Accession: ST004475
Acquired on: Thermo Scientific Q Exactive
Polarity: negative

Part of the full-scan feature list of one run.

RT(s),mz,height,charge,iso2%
374,145.971,4.2e4,-,-
374,78.919,3.4e4,-,-
374,154.947,7.6e4,-,-
374,99.047,7.1e4,-,-
374,103.025,5.7e4,-,-
374,164.984,5.3e4,-,-
374,132.930,3.7e4,-,-
374,132.992,3.0e4,-,-
375,158.910,4.9e4,-,-
375,123.858,4.8e4,-,-
375,125.043,3.4e4,-,-
375,85.004,3.1e4,-,-
375,98.949,2.9e4,-,-
375,88.004,2.2e5,-,-
375,92.034,4.4e4,-,-
375,83.050,3.8e4,-,-
375,162.020,2.9e4,-,-
376,253.086,1.4e5,-,-
376,124.984,1.2e5,-,-
376,135.971,9.7e4,-,-
376,161.885,5.9e4,-,-
376,148.950,5.2e4,-,-
376,191.020,4.8e4,-,-
376,112.015,3.5e4,-,-
377,159.887,1.6e5,-,-
377,161.936,4.6e4,-,-
377,352.945,4.1e4,-,-
377,434.948,3.9e4,-,-
377,202.026,1.6e5,-,-
377,314.946,7.7e4,-,-
377,220.996,7.3e4,-,-
377,236.971,7.0e4,-,-
377,116.044,5.4e4,-,-
377,201.983,3.0e4,-,-
378,159.939,1.1e5,-,-
378,128.045,6.5e4,-,-
378,130.931,6.3e4,-,-
378,114.020,6.1e4,-,-
378,320.092,5.8e4,-,-
378,159.030,4.7e4,-,-
378,227.202,3.4e4,-,-
378,142.925,3.3e4,-,-
378,196.025,3.1e4,-,-
378,95.050,3.0e4,-,-
378,92.975,1.2e5,-,-
378,135.030,6.5e4,-,-
378,90.028,5.6e4,-,-
378,106.041,4.4e4,-,-
379,153.031,3.7e4,-,-
379,216.900,3.7e4,-,-
379,301.166,3.7e4,-,-
379,139.015,3.1e4,-,-
380,182.921,1.8e5,-,-
380,331.050,5.7e4,-,-
380,149.046,4.5e4,-,-
380,228.068,4.3e4,-,-
380,335.171,3.4e4,-,-
380,147.066,9.6e4,-,-
380,146.059,5.3e4,-,-
380,101.072,3.3e4,-,-
380,160.061,3.2e4,-,-
381,116.035,1.2e5,-,-
381,165.041,6.9e4,-,-
381,147.069,2.9e4,-,-
381,128.045,6.0e4,-,-
381,273.134,5.3e4,-,-
381,146.054,4.7e4,-,-
381,100.926,3.1e4,-,-
382,249.047,7.8e4,-,-
382,203.092,7.0e4,-,-
382,213.015,6.8e4,-,-
382,126.020,4.1e4,-,-
383,179.919,6.4e4,-,-
383,158.910,3.8e4,-,-
383,163.061,3.8e4,-,-
383,158.082,3.6e4,-,-
383,128.055,3.3e4,-,-
383,349.187,3.0e4,-,-
383,177.077,1.2e5,-,-
383,184.919,8.6e4,-,-
383,164.035,5.0e4,-,-
383,144.030,4.4e4,-,-
383,303.233,3.9e4,-,-
383,142.075,3.1e4,-,-
383,143.892,3.0e4,-,-
384,105.955,2.1e5,-,-
384,143.046,1.9e5,-,-
384,259.119,1.4e5,-,-
384,309.068,1.2e5,-,-
384,161.082,7.9e4,-,-
384,72.993,7.6e4,-,-
384,233.103,7.2e4,-,-
384,272.086,5.8e4,-,-
384,125.036,4.2e4,-,-
384,181.917,3.4e4,-,-
384,170.082,2.8e4,-,-
384,159.066,2.7e5,1,-
384,99.926,2.7e5,-,-
384,203.023,1.9e5,-,-
384,234.976,1.7e5,-,-
